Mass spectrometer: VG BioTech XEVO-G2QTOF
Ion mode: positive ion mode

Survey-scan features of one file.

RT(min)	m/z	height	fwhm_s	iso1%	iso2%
3.16	710.202	6.4e2	2	-	-
3.16	371.104	4.3e2	1	-	-
3.16	207.064	4.2e2	1	-	-
3.17	578.261	7.1e2	1	-	-
3.17	239.125	5.3e2	1	-	-
3.17	209.154	5.7e2	3	-	-
3.17	709.188	1.2e3	0	-	-
3.17	777.249	4.7e2	2	-	-
3.17	354.092	6.7e2	1	-	-
3.17	666.216	6.1e2	1	42	-
3.17	165.048	5.3e2	1	-	-
3.17	652.231	4.7e2	2	-	-
3.18	343.080	5.2e2	3	-	-
3.19	393.152	6.1e2	1	-	-
3.19	607.152	5.7e2	1	-	-
3.19	387.203	5.2e2	2	-	-
3.19	325.070	1.1e3	2	-	-
3.19	691.185	4.5e2	1	-	-
3.19	393.055	7.6e2	2	-	-
3.19	219.102	7.0e2	3	-	-
3.19	473.247	6.1e2	1	-	-
3.19	199.134	5.7e2	1	-	-
3.19	227.164	5.7e2	2	-	-
3.19	141.957	4.5e2	4	-	-
3.19	485.111	6.9e2	1	-	-
3.19	622.272	5.8e2	1	-	-
3.19	343.084	4.3e2	2	-	-
3.20	303.101	7.9e2	3	-	-
3.20	129.091	5.3e2	8	-	-
3.20	209.119	5.0e2	2	-	-
3.20	209.153	4.8e2	1	-	-
3.20	380.227	4.4e2	4	-	-
3.20	182.087	4.8e2	3	-	-
3.20	393.060	4.2e2	1	-	-
3.20	485.101	4.4e2	1	-	-
3.20	652.252	4.4e2	1	-	-
3.21	110.020	7.2e2	3	-	-
3.21	207.067	4.9e2	1	-	-
3.21	484.205	4.4e2	3	-	-
3.21	605.235	4.7e2	2	-	-
3.21	127.076	4.4e2	2	-	-
3.22	440.148	1.4e3	3	-	-
3.22	229.154	1.3e3	3	-	-
3.22	470.229	6.6e2	4	-	-
3.22	387.197	4.7e2	1	-	-
3.22	594.249	4.3e2	1	43	-
3.22	685.236	1.1e3	1	-	-
3.22	641.170	6.2e2	2	51	-
3.22	177.055	7.4e2	3	-	-
3.22	495.217	6.3e2	3	-	-
3.22	251.138	5.4e2	2	-	-
3.22	130.967	4.5e2	3	-	-
3.23	422.138	9.2e2	2	-	-
3.23	207.065	8.0e2	5	-	-
3.23	495.718	5.6e2	3	51	-
3.23	177.053	5.6e2	1	-	-
3.23	251.142	5.1e2	1	-	-
3.23	158.961	1.3e3	6	-	-
3.23	174.185	4.9e2	2	-	-
3.24	225.148	8.6e2	2	-	-
3.24	186.957	4.7e2	4	-	-
3.24	310.165	1.0e3	3	-	-
3.24	495.223	9.4e2	2	-	-
3.24	314.137	6.2e2	3	35	-
3.24	208.142	4.9e2	1	-	-
3.25	177.057	5.7e2	1	-	-
3.25	495.217	6.4e2	1	-	-
3.25	473.246	1.2e3	1	-	-
3.25	217.155	1.1e3	3	20	-
3.25	180.102	1.1e3	3	-	-
3.25	496.221	4.5e2	1	-	-
3.25	310.168	6.8e2	1	31	-
3.25	425.141	6.0e2	1	-	-
3.25	287.106	4.5e2	2	-	-
3.26	307.013	6.3e2	4	-	-
3.26	225.150	7.8e2	2	-	-
3.26	163.061	7.9e2	3	-	-
3.26	631.199	9.0e2	2	50	-
3.26	133.049	7.3e2	2	-	-
3.26	314.145	5.7e2	1	-	-
3.26	247.079	4.5e2	1	-	-
3.26	145.050	1.1e3	3	-	-
3.26	155.107	6.6e2	4	-	-
3.26	697.256	6.5e2	1	-	-
3.26	430.119	4.8e2	3	52	-
3.26	253.109	4.6e2	2	-	-
3.27	535.207	7.2e2	2	-	-
3.27	858.229	6.7e2	2	-	-
3.27	115.039	6.0e2	2	-	-
3.27	427.146	1.2e3	2	-	-
3.27	403.162	1.2e3	2	20	-
3.27	97.029	9.3e2	3	-	-
3.27	241.071	9.1e2	2	-	-
3.27	425.144	6.9e2	2	-	-
3.27	223.061	4.8e2	2	-	-
3.27	205.086	5.9e2	3	-	-
3.27	632.201	5.3e2	2	-	-
3.27	265.094	1.3e3	1	-	-
3.27	127.039	9.1e2	3	-	-
3.28	91.056	5.4e2	1	-	-
